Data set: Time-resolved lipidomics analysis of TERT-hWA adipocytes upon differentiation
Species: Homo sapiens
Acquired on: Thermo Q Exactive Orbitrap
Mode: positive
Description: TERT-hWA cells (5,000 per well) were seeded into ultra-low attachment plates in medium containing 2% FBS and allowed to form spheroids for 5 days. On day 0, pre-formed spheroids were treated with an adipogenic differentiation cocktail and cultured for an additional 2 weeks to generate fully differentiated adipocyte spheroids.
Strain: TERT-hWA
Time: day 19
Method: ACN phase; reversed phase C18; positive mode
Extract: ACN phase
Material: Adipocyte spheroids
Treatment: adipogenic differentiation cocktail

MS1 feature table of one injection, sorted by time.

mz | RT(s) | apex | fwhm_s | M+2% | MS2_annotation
869.7007 | 1237 | 4.6e5 | 16 | 23 |
874.7871 | 1245 | 3.0e5 | 24 | - |
879.7424 | 1245 | 2.9e5 | 21 | 24 |
822.7556 | 1248 | 1.4e6 | 19 | 17 | TG 48:1, C51H96O6 [M+NH4]+
827.7110 | 1248 | 1.2e6 | 19 | 16 | C51H96O6 [M+Na]+
843.6850 | 1248 | 3.3e5 | 19 | 23 |
430.9145 | 1250 | 1.5e6 | 919 | - |
634.8772 | 1250 | 4.7e5 | 893 | - |
796.7400 | 1258 | 2.9e5 | 19 | - | TG 46:0, C49H94O6 [M+NH4]+
801.6952 | 1258 | 2.8e5 | 16 | - |
624.8484 | 1282 | 3.5e5 | 903 | - |
902.8182 | 1290 | 3.2e5 | 21 | 23 | TG 54:3, C57H104O6 [M+NH4]+
907.7738 | 1290 | 2.9e5 | 21 | 21 |
556.8609 | 1293 | 4.3e5 | 914 | - |
876.8025 | 1298 | 5.7e5 | 19 | 18 | TG 52:2, C55H102O6 [M+NH4]+
881.7579 | 1298 | 5.3e5 | 19 | 19 | C55H102O6 [M+Na]+
850.7871 | 1311 | 5.3e5 | 16 | 17 |
855.7424 | 1311 | 5.2e5 | 16 | 21 |
824.7705 | 1325 | 2.5e5 | 19 | - |
829.7269 | 1325 | 2.5e5 | 16 | - |
317.1154 | 1357 | 2.2e5 | 877 | - |
441.2984 | 1505 | 3.2e5 | 1269 | - | C26H42NaO4+
393.2989 | 1511 | 3.4e5 | 1277 | - |
354.2856 | 1609 | 4.2e5 | 932 | - |
548.5049 | 1619 | 3.7e6 | 480 | - | C35H66NO3+
393.2897 | 1627 | 2.2e5 | 326 | - |
372.3198 | 1627 | 2.0e5 | 719 | - |
294.1552 | 1633 | 2.1e5 | 857 | - |
392.2882 | 1635 | 2.4e6 | 791 | - |
327.0785 | 1635 | 1.2e6 | 855 | - |
297.2426 | 1638 | 3.0e5 | 1001 | - |
550.5114 | 1638 | 3.0e5 | 461 | - |
272.1861 | 1638 | 2.4e5 | 1001 | - |
371.3161 | 1641 | 7.8e5 | 788 | - | C22H43O4+
314.1472 | 1641 | 6.9e5 | 860 | - |
419.3163 | 1643 | 5.7e5 | 754 | - | C26H43O4+
273.1850 | 1646 | 3.4e5 | 796 | - |
291.2534 | 1646 | 2.3e5 | 1068 | - |
363.2532 | 1649 | 2.0e5 | 703 | - |
259.1908 | 1654 | 5.3e5 | 921 | - |
283.2636 | 1654 | 4.7e5 | 1345 | - | C18H35O2+
308.2800 | 1656 | 3.6e5 | 1194 | - |
251.0006 | 1656 | 2.2e5 | 679 | - |
262.9130 | 1659 | 2.0e5 | 355 | - |
391.2848 | 1662 | 8.6e6 | 812 | - |
378.2492 | 1662 | 3.8e5 | 682 | - |
363.1721 | 1662 | 2.0e5 | 748 | - |
545.3402 | 1664 | 3.7e5 | 674 | - |
329.0055 | 1667 | 2.7e6 | 910 | - |
327.0085 | 1670 | 2.8e6 | 905 | - |
284.9616 | 1670 | 1.5e6 | 485 | - | C6H12Cl3O4P [M+H]+
280.1629 | 1672 | 1.3e6 | 836 | - |
331.0025 | 1672 | 8.8e5 | 857 | - |
369.1255 | 1672 | 6.8e5 | 818 | - | C21H22O4P+
330.9004 | 1675 | 2.0e5 | 390 | - |
251.0472 | 1678 | 4.2e5 | 868 | - |
289.2741 | 1678 | 2.6e5 | 905 | - |
286.9586 | 1686 | 1.4e6 | 485 | - |
279.1595 | 1694 | 7.3e6 | 841 | - | C16H23O4+
313.1438 | 1694 | 3.2e6 | 871 | - |
526.4325 | 1694 | 4.2e5 | 1329 | - | C27H60NO8+
288.9557 | 1701 | 4.8e5 | 485 | - |
361.2226 | 1707 | 3.8e5 | 751 | - | Tributyl citrate, C18H32O7 [M+H]+
438.3797 | 1712 | 5.9e5 | 1280 | - | C23H52NO6+
492.4057 | 1715 | 5.4e5 | 655 | - | C30H54NO4+
468.3904 | 1715 | 3.6e5 | 1210 | - |
478.3901 | 1715 | 3.1e5 | 594 | - |
482.4061 | 1720 | 5.2e5 | 1326 | - | C25H56NO7+
330.0090 | 1720 | 2.8e5 | 818 | - |
330.2197 | 1720 | 2.7e5 | 1329 | - |
255.1595 | 1725 | 3.0e5 | 711 | - |
331.2028 | 1725 | 2.5e5 | 578 | - |
277.1287 | 1728 | 5.8e5 | 873 | - | C12H21O7+
424.3640 | 1731 | 3.5e5 | 1100 | - |
570.4588 | 1733 | 3.3e5 | 1127 | - | C29H64NO9+
512.4168 | 1736 | 2.9e5 | 1135 | - |
318.1915 | 1736 | 2.0e5 | 956 | - |
287.2221 | 1754 | 4.5e5 | 639 | - |
328.0119 | 1754 | 3.0e5 | 783 | - |
267.1207 | 1770 | 2.0e5 | 780 | - |
496.4217 | 1776 | 2.7e5 | 1183 | - |
251.1857 | 1786 | 6.6e5 | 1253 | - | C12H27O5+
271.1462 | 1807 | 4.2e5 | 708 | - |
267.1959 | 1810 | 3.0e5 | 1012 | - |
313.1930 | 1826 | 5.5e5 | 863 | - |
399.2299 | 1829 | 2.9e5 | 815 | - |
255.2322 | 1836 | 2.1e5 | 892 | - |
342.8692 | 1850 | 2.1e5 | 1172 | - |
410.8569 | 1855 | 2.6e5 | 1256 | - |
328.0819 | 1868 | 2.7e5 | 759 | - |
553.4602 | 1871 | 7.7e5 | 485 | - |
267.1724 | 1871 | 3.9e5 | 1172 | - |
556.4430 | 1871 | 2.3e5 | 1070 | - |
311.1470 | 1887 | 2.0e5 | 863 | - |
335.1257 | 1897 | 1.2e6 | 1140 | - |
413.2669 | 1900 | 4.3e6 | 1274 | - |
554.4635 | 1916 | 3.1e5 | 488 | - |
383.2047 | 1919 | 7.1e5 | 1245 | - |
414.2704 | 1924 | 1.1e6 | 1242 | - |
275.2586 | 1927 | 2.7e5 | 902 | - |
304.2487 | 1932 | 7.5e5 | 671 | - |
614.4848 | 1932 | 2.3e5 | 1143 | - |
271.1156 | 1932 | 2.1e5 | 772 | - |
350.9875 | 1935 | 2.3e5 | 836 | - |
336.1291 | 1937 | 2.6e5 | 1044 | - |
478.8447 | 1937 | 2.4e5 | 294 | - |
269.1364 | 1937 | 2.2e5 | 886 | - |
425.2154 | 1937 | 2.2e5 | 1097 | - |
348.9906 | 1943 | 2.4e5 | 788 | - |
311.9295 | 1943 | 2.3e5 | 278 | - |
301.1415 | 1945 | 2.4e6 | 1046 | - |
284.9105 | 1945 | 3.1e5 | 1205 | - |
309.2041 | 1945 | 2.6e5 | 831 | - |
264.2538 | 1945 | 2.4e5 | 815 | - |
272.9418 | 1951 | 4.0e5 | 403 | - |
420.8856 | 1953 | 1.0e6 | 223 | - |
352.8980 | 1953 | 9.1e5 | 244 | - |
340.9292 | 1953 | 5.7e5 | 419 | - |
408.9169 | 1953 | 3.9e5 | 397 | - |
447.9048 | 1953 | 3.4e5 | 180 | - |
379.9171 | 1953 | 3.4e5 | 236 | - |
326.3786 | 1953 | 3.3e5 | 722 | - |
476.9046 | 1953 | 3.3e5 | 233 | - |
515.8926 | 1953 | 3.1e5 | 151 | - |
354.8949 | 1953 | 2.7e5 | 268 | - |
583.8799 | 1953 | 2.3e5 | 90 | - |
612.8796 | 1953 | 2.0e5 | 159 | - |
488.8733 | 1956 | 8.7e5 | 175 | - |
273.1677 | 1956 | 7.6e5 | 292 | - |
556.8609 | 1956 | 7.5e5 | 125 | - |
624.8483 | 1956 | 5.7e5 | 88 | 38 |
299.1106 | 1956 | 5.6e5 | 329 | - |
692.8357 | 1956 | 5.0e5 | 29 | - |
255.0591 | 1956 | 4.7e5 | 1156 | - |
760.8231 | 1956 | 4.4e5 | 16 | - |
422.8824 | 1956 | 3.4e5 | 204 | - |
828.8108 | 1956 | 3.1e5 | 13 | - |
731.8437 | 1956 | 3.1e5 | 11 | - |
544.8922 | 1956 | 3.0e5 | 172 | - |
697.8505 | 1956 | 2.9e5 | 11 | - |
490.8701 | 1956 | 2.8e5 | 151 | - |
833.8250 | 1956 | 2.8e5 | 8 | - |
765.8376 | 1956 | 2.4e5 | 11 | - |
896.7981 | 1956 | 2.3e5 | 16 | - |
558.8578 | 1956 | 2.2e5 | 101 | - |
269.2096 | 1956 | 2.0e5 | 1161 | - |
362.9266 | 1959 | 1.7e7 | 11 | 2 |
430.9144 | 1959 | 1.7e7 | 11 | 2 |
498.9020 | 1959 | 1.2e7 | 11 | 3 |
566.8895 | 1959 | 8.8e6 | 11 | 3 |
294.9393 | 1959 | 8.3e6 | 11 | - |
634.8769 | 1959 | 7.1e6 | 11 | 4 |
702.8643 | 1959 | 6.0e6 | 11 | 4 |
770.8518 | 1959 | 4.8e6 | 11 | 4 |
838.8392 | 1959 | 3.8e6 | 11 | 5 |
906.8267 | 1959 | 2.7e6 | 11 | 5 |
974.8144 | 1959 | 2.0e6 | 11 | 5 |
736.8582 | 1959 | 1.5e6 | 11 | - |
1042.8021 | 1959 | 1.4e6 | 11 | 6 |
804.8456 | 1959 | 1.4e6 | 11 | - |
668.8707 | 1959 | 1.2e6 | 11 | - |
1110.7896 | 1959 | 1.0e6 | 11 | - |
872.8330 | 1959 | 9.9e5 | 11 | - |
940.8204 | 1959 | 7.8e5 | 8 | - |
1178.7772 | 1959 | 6.6e5 | 11 | - |
1008.8086 | 1959 | 6.0e5 | 8 | - |
737.3599 | 1959 | 4.5e5 | 8 | - |
324.2173 | 1959 | 4.2e5 | 19 | - |
600.8834 | 1959 | 4.1e5 | 11 | - |
1076.7960 | 1959 | 3.7e5 | 8 | - |
873.3345 | 1959 | 3.6e5 | 8 | - |
771.3534 | 1959 | 3.5e5 | 8 | - |
805.3472 | 1959 | 3.2e5 | 8 | - |
1144.7836 | 1959 | 3.2e5 | 8 | - |
703.3659 | 1959 | 3.0e5 | 8 | - |
907.3285 | 1959 | 2.9e5 | 8 | - |
799.8311 | 1959 | 2.8e5 | 11 | - |
901.8122 | 1959 | 2.7e5 | 11 | - |
812.8324 | 1959 | 2.5e5 | 11 | - |
941.3225 | 1959 | 2.2e5 | 8 | - |
975.3154 | 1959 | 2.2e5 | 8 | - |
317.1154 | 1959 | 2.0e5 | 130 | - |
300.8957 | 1961 | 7.8e5 | 11 | - |
378.9007 | 1961 | 7.6e5 | 13 | - |
446.8884 | 1961 | 7.4e5 | 13 | - |
368.8830 | 1961 | 6.6e5 | 11 | - |
436.8709 | 1961 | 5.9e5 | 11 | - |
310.9131 | 1961 | 4.9e5 | 11 | - |
514.8762 | 1961 | 4.8e5 | 13 | - |
504.8588 | 1961 | 4.5e5 | 13 | - |
572.8465 | 1961 | 3.8e5 | 13 | - |
582.8636 | 1961 | 3.6e5 | 13 | - |
640.8338 | 1961 | 3.1e5 | 11 | - |
351.0998 | 1961 | 3.0e5 | 40 | - |
650.8510 | 1961 | 3.0e5 | 11 | - |
708.8211 | 1961 | 2.7e5 | 11 | - |
718.8382 | 1961 | 2.7e5 | 11 | - |
786.8261 | 1961 | 2.4e5 | 11 | - |
846.8265 | 1961 | 2.4e5 | 11 | - |
776.8081 | 1961 | 2.1e5 | 19 | - |
744.8453 | 1961 | 2.1e5 | 13 | - |
778.8387 | 1961 | 2.1e5 | 11 | - |
880.8197 | 1961 | 2.0e5 | 11 | - |
